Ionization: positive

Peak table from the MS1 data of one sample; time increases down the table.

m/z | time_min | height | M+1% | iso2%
901.711 | 17.12 | 2.1e1 | - | -
537.887 | 17.12 | 2.0e1 | - | -
186.145 | 17.12 | 1.7e1 | - | -
652.656 | 17.12 | 6.1e1 | - | -
668.610 | 17.12 | 4.7e1 | - | -
631.583 | 17.12 | 4.5e1 | - | -
670.615 | 17.12 | 4.5e1 | - | -
541.531 | 17.12 | 3.0e1 | - | -
531.454 | 17.12 | 3.0e1 | - | -
468.443 | 17.12 | 2.5e1 | - | -
902.712 | 17.12 | 2.3e1 | - | -
1152.238 | 17.12 | 1.9e1 | - | -
522.484 | 17.13 | 6.4e1 | - | -
811.488 | 17.13 | 5.9e1 | - | -
642.586 | 17.13 | 5.1e1 | - | -
561.503 | 17.13 | 4.5e1 | - | -
680.693 | 17.13 | 4.3e1 | - | -
589.536 | 17.13 | 4.2e1 | - | -
443.329 | 17.13 | 3.6e1 | - | -
469.915 | 17.13 | 3.1e1 | - | -
401.925 | 17.13 | 2.6e1 | - | -
560.508 | 17.14 | 6.2e1 | - | -
619.583 | 17.14 | 5.9e1 | - | -
678.665 | 17.14 | 5.8e1 | - | -
551.527 | 17.14 | 4.4e1 | - | -
673.643 | 17.14 | 3.4e1 | - | -
521.473 | 17.14 | 2.9e1 | - | -
480.445 | 17.14 | 2.7e1 | - | -
513.512 | 17.14 | 2.5e1 | - | -
565.544 | 17.15 | 5.9e1 | - | -
623.610 | 17.15 | 5.8e1 | - | -
510.497 | 17.15 | 5.7e1 | - | -
690.674 | 17.15 | 5.4e1 | - | -
551.521 | 17.15 | 4.9e1 | - | -
146.982 | 17.15 | 4.5e1 | - | -
368.382 | 17.15 | 4.5e1 | - | -
684.642 | 17.15 | 4.5e1 | - | -
700.658 | 17.15 | 4.2e1 | - | -
441.303 | 17.15 | 3.2e1 | - | -
527.528 | 17.15 | 2.6e1 | - | -
921.429 | 17.15 | 1.9e1 | - | -
530.836 | 17.15 | 1.5e1 | - | -
496.477 | 17.16 | 5.2e1 | - | -
692.683 | 17.16 | 5.1e1 | - | -
572.512 | 17.16 | 4.8e1 | - | -
546.487 | 17.16 | 4.6e1 | - | -
563.530 | 17.16 | 4.5e1 | - | -
525.505 | 17.16 | 4.2e1 | - | -
555.562 | 17.16 | 3.5e1 | - | -
454.426 | 17.16 | 2.2e1 | - | -
574.529 | 17.17 | 6.4e1 | - | -
633.587 | 17.17 | 6.1e1 | - | -
512.505 | 17.17 | 4.9e1 | - | -
700.671 | 17.17 | 3.4e1 | - | -
640.561 | 17.17 | 3.3e1 | - | -
703.669 | 17.17 | 2.6e1 | - | -
476.397 | 17.17 | 1.6e1 | - | -
1042.794 | 17.17 | 1.6e1 | - | -
508.474 | 17.17 | 5.6e1 | - | -
583.595 | 17.17 | 5.2e1 | - | -
645.595 | 17.17 | 4.2e1 | - | -
506.465 | 17.17 | 4.2e1 | - | -
537.507 | 17.17 | 3.7e1 | - | -
558.488 | 17.17 | 3.2e1 | - | -
545.473 | 17.17 | 2.9e1 | - | -
673.865 | 17.17 | 2.6e1 | - | -
703.535 | 17.17 | 1.4e1 | - | -
1110.745 | 17.17 | 1.2e1 | - | -
577.543 | 17.18 | 4.8e1 | - | -
535.490 | 17.18 | 4.8e1 | - | -
575.517 | 17.18 | 3.9e1 | - | -
541.543 | 17.18 | 3.5e1 | - | -
385.282 | 17.18 | 2.5e1 | - | -
655.571 | 17.18 | 1.9e1 | - | -
102.084 | 17.18 | 1.6e1 | - | -
534.489 | 17.19 | 6.0e1 | - | -
575.404 | 17.19 | 4.8e1 | - | -
355.283 | 17.19 | 2.1e1 | - | -
735.735 | 17.19 | 2.1e1 | - | -
529.542 | 17.19 | 1.2e1 | - | -
526.523 | 17.20 | 6.2e1 | - | -
600.531 | 17.20 | 6.0e1 | - | -
649.640 | 17.20 | 5.6e1 | - | -
801.539 | 17.20 | 4.8e1 | - | -
770.837 | 17.20 | 4.6e1 | - | -
532.483 | 17.20 | 4.3e1 | - | -
589.546 | 17.20 | 3.9e1 | - | -
406.321 | 17.20 | 3.9e1 | - | -
714.672 | 17.20 | 3.8e1 | - | -
619.443 | 17.20 | 3.2e1 | - | -
934.494 | 17.20 | 3.1e1 | - | -
129.985 | 17.20 | 2.9e1 | - | -
444.333 | 17.20 | 1.7e1 | - | -
401.285 | 17.20 | 1.6e1 | - | -
531.377 | 17.21 | 5.3e1 | - | -
689.661 | 17.21 | 3.8e1 | - | -
663.646 | 17.21 | 3.7e1 | - | -
702.676 | 17.21 | 3.7e1 | - | -
478.436 | 17.21 | 1.9e1 | - | -
672.627 | 17.22 | 6.4e1 | - | -
